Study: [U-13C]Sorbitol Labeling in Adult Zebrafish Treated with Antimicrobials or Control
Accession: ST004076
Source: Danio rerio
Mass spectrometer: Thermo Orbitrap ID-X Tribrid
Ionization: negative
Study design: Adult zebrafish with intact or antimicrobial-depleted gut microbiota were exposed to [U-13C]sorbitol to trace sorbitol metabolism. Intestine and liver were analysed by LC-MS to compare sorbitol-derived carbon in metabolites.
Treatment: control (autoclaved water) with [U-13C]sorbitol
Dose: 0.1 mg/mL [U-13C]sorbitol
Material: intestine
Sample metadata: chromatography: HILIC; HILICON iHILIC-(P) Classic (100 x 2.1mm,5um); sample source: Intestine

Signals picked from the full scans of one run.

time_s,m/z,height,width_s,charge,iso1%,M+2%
898,119.036,1.2e4,4,-,-,-
898,145.100,4.1e3,5,-,-,-
898,125.900,3.5e4,4,-,-,-
899,201.027,4.4e3,7,-,-,-
900,78.959,4.6e4,10,-,-,-
900,99.007,3.9e3,4,-,-,-
901,68.996,2.8e4,5,-,-,-
902,125.900,4.3e4,3,-,-,-
902,174.952,1.6e4,4,-,-,-
902,481.977,3.8e3,10,-,-,-
902,182.989,9.8e4,74,-,-,-
903,101.025,4.9e3,4,-,-,-
903,78.959,4.7e3,5,-,-,-
903,143.035,4.5e3,4,-,-,-
905,243.011,3.8e3,8,-,-,-
907,88.041,5.3e3,4,-,-,-
908,125.900,4.1e4,7,-,-,-
908,103.040,3.0e4,59,-,-,-
908,120.038,1.4e4,8,-,-,-
908,141.020,1.2e4,36,-,-,-
908,88.004,3.9e3,3,-,-,-
909,89.025,1.1e5,3,-,-,-
909,78.959,4.1e4,5,-,-,-
909,131.082,1.8e4,14,-,-,-
909,115.040,5.3e3,27,-,-,-
910,112.052,5.8e3,4,-,-,-
911,191.020,1.0e5,8,1,3,-
911,121.031,5.1e3,14,-,-,-
914,78.959,3.7e4,5,-,-,-
914,120.038,1.6e4,2,-,-,-
914,89.025,1.1e5,3,-,-,-
914,118.993,6.6e3,4,-,-,-
915,125.900,4.3e4,7,-,-,-
915,112.999,5.9e3,4,-,-,-
916,338.989,1.9e4,9,1,9,-
916,120.038,1.5e4,5,-,-,-
917,89.025,1.3e5,5,-,-,-
918,174.952,2.2e4,8,-,-,-
919,116.935,5.9e3,5,-,-,-
920,78.959,3.7e4,4,-,-,-
920,201.027,4.5e3,19,-,-,-
921,176.935,4.0e3,44,-,-,-
923,78.959,3.6e4,2,-,-,-
924,89.025,1.2e5,3,1,1,-
924,112.052,6.4e3,3,-,-,-
925,155.002,9.1e4,33,-,-,-
925,78.959,3.3e4,2,-,-,-
926,156.991,2.4e4,35,-,-,-
927,89.024,1.3e5,4,-,-,-
927,182.989,9.7e4,10,1,1,-
927,118.993,1.1e4,75,-,-,-
929,121.031,5.7e3,17,-,-,-
932,141.020,9.2e3,40,-,-,-
932,89.024,1.3e5,6,-,-,-
932,78.959,3.5e4,5,-,-,-
933,174.960,3.9e4,15,-,-,-
934,96.970,2.7e4,115,-,-,-
934,141.020,1.1e4,12,-,-,-
934,129.056,4.1e3,11,-,-,-
935,147.030,4.3e3,19,-,-,-
936,120.038,1.8e4,13,-,-,-
937,89.025,1.3e5,2,-,-,-
937,182.989,9.7e4,24,1,1,-
937,78.959,4.1e4,5,-,-,-
937,142.020,1.9e4,39,-,-,-
937,132.868,4.6e3,57,-,-,-
937,155.002,9.1e4,23,-,-,-
938,119.037,1.1e4,16,-,-,-
938,89.024,1.2e5,3,1,1,-
938,201.027,4.7e3,8,-,-,-
941,78.959,4.9e4,4,-,-,-
943,127.897,6.8e3,107,-,-,-
944,78.959,4.8e4,2,-,-,-
944,174.952,1.9e4,5,-,-,-
945,521.983,5.4e3,8,1,11,-
945,121.031,4.7e3,13,-,-,-
946,256.902,4.9e3,64,-,-,-
946,89.024,1.2e5,9,-,-,-
947,123.902,1.1e5,37,-,-,-
947,78.959,5.3e4,7,-,-,-
947,174.952,1.4e4,7,-,-,-
947,82.041,5.3e3,23,-,-,-
948,89.025,1.2e5,2,-,-,-
950,120.038,1.8e4,7,1,8,-
950,175.024,7.0e3,10,1,15,-
951,111.020,4.0e3,9,-,-,-
951,175.025,3.9e3,10,-,-,-
952,78.959,4.3e4,2,-,-,-
952,201.026,5.3e3,10,-,-,-
952,289.511,3.9e3,9,2,47,-
952,402.995,1.9e4,11,-,-,-
952,101.025,6.4e3,3,-,-,-
953,579.027,1.0e5,10,1,15,5
953,289.010,2.6e4,10,1,7,-
954,78.959,4.2e4,4,-,-,-
955,121.031,4.6e3,6,-,-,-
955,96.970,1.4e4,5,-,-,-
955,117.020,4.3e3,6,-,-,-
956,117.019,8.4e3,97,-,-,-
958,114.936,4.6e4,13,-,-,-
